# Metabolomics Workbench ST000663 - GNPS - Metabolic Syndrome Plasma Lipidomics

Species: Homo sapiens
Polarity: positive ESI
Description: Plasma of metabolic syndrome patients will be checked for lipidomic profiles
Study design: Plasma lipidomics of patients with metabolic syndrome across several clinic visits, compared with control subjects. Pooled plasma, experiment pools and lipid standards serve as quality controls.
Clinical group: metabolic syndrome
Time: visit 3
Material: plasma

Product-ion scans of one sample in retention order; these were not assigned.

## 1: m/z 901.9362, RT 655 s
602.521 : 999, 604.536 : 851, 601.512 : 573, 602.623 : 513, 603.534 : 423, 884.759 : 182, 814.671 : 175, 600.501 : 160, 884.868 : 107, 605.546 : 78, 841.693 : 73, 604.616 : 67, 252.265 : 60, 599.501 : 46

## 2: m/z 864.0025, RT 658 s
564.540 : 999, 590.556 : 816, 563.536 : 399, 589.549 : 358, 846.794 : 231, 578.518 : 165, 577.519 : 129, 576.499 : 45

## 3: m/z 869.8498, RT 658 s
581.535 : 999, 582.540 : 707, 580.534 : 496, 579.527 : 407, 749.560 : 56

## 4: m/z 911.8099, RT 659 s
626.516 : 999, 810.607 : 665, 626.534 : 160, 580.544 : 102, 340.296 : 59

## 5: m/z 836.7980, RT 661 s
563.538 : 999, 537.521 : 582, 836.800 : 508, 577.523 : 154, 819.777 : 145, 551.501 : 61

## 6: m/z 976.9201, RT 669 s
976.915 : 999, 88.113 : 117, 937.812 : 114, 937.846 : 19, 973.787 : 13, 677.578 : 11, 633.579 : 8, 352.354 : 6, 625.515 : 5, 59.063 : 5

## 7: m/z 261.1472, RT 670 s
98.977 : 999, 158.996 : 542, 99.980 : 516, 116.987 : 186, 99.989 : 86

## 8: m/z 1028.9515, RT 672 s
1028.946 : 999, 88.113 : 125, 1011.863 : 24, 717.643 : 18, 716.404 : 18, 607.555 : 12, 59.064 : 10, 102.130 : 9, 311.234 : 9, 184.074 : 7, 998.758 : 5

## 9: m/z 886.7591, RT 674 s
886.757 : 999, 165.091 : 124, 429.369 : 109, 587.514 : 24, 458.398 : 22, 458.376 : 14, 589.520 : 12, 457.383 : 11, 456.378 : 11, 179.105 : 6

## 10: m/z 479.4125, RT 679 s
88.113 : 999, 89.116 : 251

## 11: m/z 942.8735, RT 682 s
942.867 : 999, 645.615 : 492, 643.600 : 263, 925.849 : 216, 647.630 : 103, 939.845 : 80, 669.621 : 70, 671.632 : 61, 601.514 : 58, 369.349 : 42, 599.497 : 39, 619.606 : 23, 573.493 : 22

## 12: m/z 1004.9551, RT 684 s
1004.947 : 999, 88.114 : 216, 352.354 : 95, 659.620 : 42, 369.358 : 39, 968.833 : 38, 351.345 : 31, 352.380 : 23, 963.818 : 13, 659.647 : 11, 59.065 : 9

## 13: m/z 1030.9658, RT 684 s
1030.966 : 999, 88.113 : 115, 953.566 : 36, 369.351 : 24, 935.567 : 21, 995.665 : 13, 181.084 : 12, 935.542 : 11, 935.484 : 9, 902.745 : 9, 293.208 : 9, 733.718 : 8, 237.148 : 8, 367.344 : 8

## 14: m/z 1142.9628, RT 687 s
429.372 : 999, 445.365 : 172, 1142.963 : 135, 1125.930 : 105

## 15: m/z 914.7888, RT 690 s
914.790 : 999, 486.430 : 233, 165.090 : 145, 429.370 : 84

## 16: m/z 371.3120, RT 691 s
268.977 : 999, 166.948 : 501, 268.260 : 363, 164.961 : 284

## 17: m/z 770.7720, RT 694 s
753.742 : 999, 770.769 : 748, 705.455 : 242, 629.521 : 183, 569.611 : 174, 475.561 : 167, 184.074 : 153, 475.517 : 119, 655.583 : 84, 97.104 : 75, 753.768 : 60, 331.332 : 60, 185.086 : 59, 673.557 : 57

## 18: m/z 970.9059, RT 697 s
671.632 : 999, 673.646 : 857, 953.883 : 327, 601.514 : 173, 671.575 : 131, 697.651 : 58, 369.349 : 53

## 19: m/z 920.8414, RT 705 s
623.574 : 999, 920.836 : 994, 647.572 : 175, 647.629 : 169, 369.351 : 113, 621.610 : 43

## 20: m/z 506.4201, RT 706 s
116.145 : 999, 88.115 : 232, 102.130 : 162, 489.238 : 129, 281.108 : 122, 325.869 : 105, 340.985 : 72, 257.001 : 70, 207.088 : 63, 446.305 : 62, 446.076 : 61, 239.069 : 60, 385.966 : 57, 211.033 : 56

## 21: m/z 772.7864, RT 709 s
755.762 : 999, 772.787 : 921, 475.522 : 480, 184.074 : 115, 643.633 : 65, 489.465 : 64, 279.235 : 61, 571.621 : 58, 298.274 : 50, 125.133 : 50, 545.527 : 49, 492.557 : 46, 755.492 : 41, 293.244 : 41

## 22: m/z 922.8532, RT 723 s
623.574 : 999, 922.855 : 877, 649.589 : 579, 369.350 : 126, 577.514 : 82, 515.414 : 58, 905.826 : 48, 649.523 : 46, 601.516 : 44, 623.503 : 42, 367.336 : 40

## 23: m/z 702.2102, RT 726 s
702.211 : 999, 355.070 : 750, 371.100 : 591, 429.090 : 442, 445.118 : 362, 341.016 : 302, 281.048 : 170, 223.064 : 167, 359.025 : 79, 285.016 : 66, 667.166 : 60, 266.996 : 59, 519.139 : 47, 299.058 : 36

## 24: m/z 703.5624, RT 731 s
703.559 : 999, 615.476 : 249, 685.549 : 200, 335.218 : 69, 614.466 : 52, 184.072 : 46, 632.476 : 46, 563.435 : 44, 317.209 : 42, 446.117 : 35, 372.098 : 30, 429.087 : 25, 356.069 : 25, 585.458 : 24

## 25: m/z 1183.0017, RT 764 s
1183.008 : 999, 1165.983 : 418, 431.350 : 397, 899.686 : 63, 605.454 : 34, 565.423 : 29, 749.617 : 28, 415.357 : 22, 1083.910 : 17

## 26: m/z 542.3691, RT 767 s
507.331 : 999, 542.368 : 497, 225.005 : 314, 525.342 : 141, 243.016 : 134, 525.396 : 113, 495.295 : 110, 253.038 : 98, 196.974 : 58, 235.026 : 57

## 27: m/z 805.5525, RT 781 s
805.550 : 999, 414.269 : 230, 413.267 : 139, 415.271 : 113, 746.475 : 88, 745.509 : 67, 743.448 : 54, 622.483 : 49, 415.209 : 40, 745.455 : 32, 745.539 : 14

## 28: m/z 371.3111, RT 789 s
268.977 : 999, 371.311 : 407, 166.952 : 233, 266.982 : 229, 59.063 : 139, 311.127 : 99, 268.262 : 97, 354.206 : 94, 88.114 : 93, 184.964 : 93, 194.959 : 82, 129.054 : 81, 111.043 : 75, 355.068 : 70

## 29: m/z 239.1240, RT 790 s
163.076 : 999, 105.034 : 437, 178.963 : 419, 59.052 : 194, 239.123 : 134, 133.088 : 120, 180.977 : 117, 88.114 : 114, 222.145 : 104, 80.948 : 102, 179.975 : 70, 165.067 : 67, 155.977 : 65, 119.089 : 57

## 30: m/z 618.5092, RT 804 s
618.509 : 999, 88.114 : 263, 413.265 : 223, 228.268 : 138

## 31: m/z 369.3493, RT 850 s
266.979 : 999, 369.350 : 576, 164.954 : 277, 192.959 : 106, 161.131 : 71, 327.077 : 71, 309.115 : 57, 147.118 : 52, 182.963 : 48, 352.208 : 45, 334.282 : 41

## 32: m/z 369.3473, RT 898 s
266.978 : 999, 369.351 : 584, 164.954 : 254, 182.963 : 93, 192.961 : 68

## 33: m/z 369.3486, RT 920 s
266.980 : 999, 369.353 : 408, 164.954 : 242, 192.961 : 83, 182.963 : 75, 221.007 : 46, 327.073 : 46

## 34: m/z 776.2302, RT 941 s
776.228 : 999, 355.068 : 418, 371.101 : 392, 445.120 : 254, 429.086 : 237, 741.197 : 151, 503.108 : 140, 341.018 : 121, 281.050 : 118, 297.084 : 39, 223.065 : 39, 266.999 : 31, 299.061 : 27, 389.115 : 23

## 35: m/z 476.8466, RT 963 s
459.278 : 999, 89.062 : 172, 221.136 : 94, 177.111 : 84, 133.085 : 82, 88.114 : 67, 102.127 : 64, 441.316 : 50

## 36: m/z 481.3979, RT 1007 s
88.113 : 999, 481.396 : 680, 89.117 : 479, 275.010 : 366, 257.000 : 363, 420.969 : 171, 379.010 : 151, 413.266 : 133, 421.218 : 110, 102.130 : 108, 256.965 : 105, 446.370 : 101, 316.910 : 96, 360.947 : 91

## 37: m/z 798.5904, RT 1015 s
391.284 : 999, 149.024 : 190, 798.581 : 129, 279.158 : 101, 167.034 : 76

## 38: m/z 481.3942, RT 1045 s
88.114 : 999, 481.396 : 657, 89.117 : 490, 256.999 : 418, 420.977 : 237, 421.062 : 231, 464.382 : 230, 379.020 : 202, 275.011 : 202, 301.000 : 201, 256.964 : 200, 413.266 : 199, 361.004 : 175, 282.050 : 164

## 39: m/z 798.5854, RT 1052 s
391.283 : 999, 149.023 : 202, 798.581 : 130, 279.159 : 83, 167.034 : 69

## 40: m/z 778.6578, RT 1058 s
743.617 : 999, 778.653 : 934, 761.628 : 291, 491.339 : 174, 473.327 : 133, 221.048 : 108, 237.043 : 85, 479.302 : 52, 731.579 : 45, 725.602 : 43

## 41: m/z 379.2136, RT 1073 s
379.214 : 999, 214.956 : 844, 149.024 : 767, 318.966 : 430, 360.832 : 418, 256.886 : 336, 258.876 : 303, 319.013 : 299, 318.921 : 280, 256.960 : 269, 257.005 : 252, 276.880 : 244, 164.920 : 242, 172.947 : 207

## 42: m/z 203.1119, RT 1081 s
101.010 : 999, 82.999 : 670, 143.055 : 560, 203.108 : 282, 143.019 : 276, 119.019 : 260, 161.066 : 239, 161.031 : 125, 111.003 : 96, 119.036 : 72, 157.098 : 55, 173.111 : 53, 120.023 : 48, 119.088 : 48

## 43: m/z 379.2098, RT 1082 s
214.954 : 999, 256.967 : 530, 232.965 : 267, 258.945 : 179, 172.943 : 173, 275.008 : 128, 319.145 : 107, 274.973 : 102, 258.964 : 99, 154.937 : 85, 98.976 : 78, 256.999 : 77, 319.073 : 73, 318.976 : 61

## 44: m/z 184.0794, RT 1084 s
101.010 : 999, 82.998 : 829, 124.024 : 585, 143.054 : 360, 161.070 : 311, 142.038 : 242, 119.017 : 229, 125.110 : 219, 98.985 : 139, 125.012 : 125, 143.017 : 117, 96.084 : 110, 166.090 : 108, 111.005 : 103

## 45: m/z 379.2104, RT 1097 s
214.953 : 999, 256.965 : 290, 232.964 : 251, 258.950 : 241, 149.024 : 135, 275.012 : 131, 172.943 : 124, 196.944 : 102, 337.022 : 90, 257.002 : 80, 274.972 : 78, 276.955 : 70, 154.934 : 56, 293.034 : 42

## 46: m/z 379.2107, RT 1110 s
214.954 : 999, 256.965 : 283, 232.965 : 241, 258.964 : 180, 172.943 : 168, 149.024 : 130, 275.010 : 124, 274.973 : 114, 276.961 : 108, 258.943 : 105, 257.002 : 92, 319.000 : 61, 154.933 : 46, 196.945 : 44
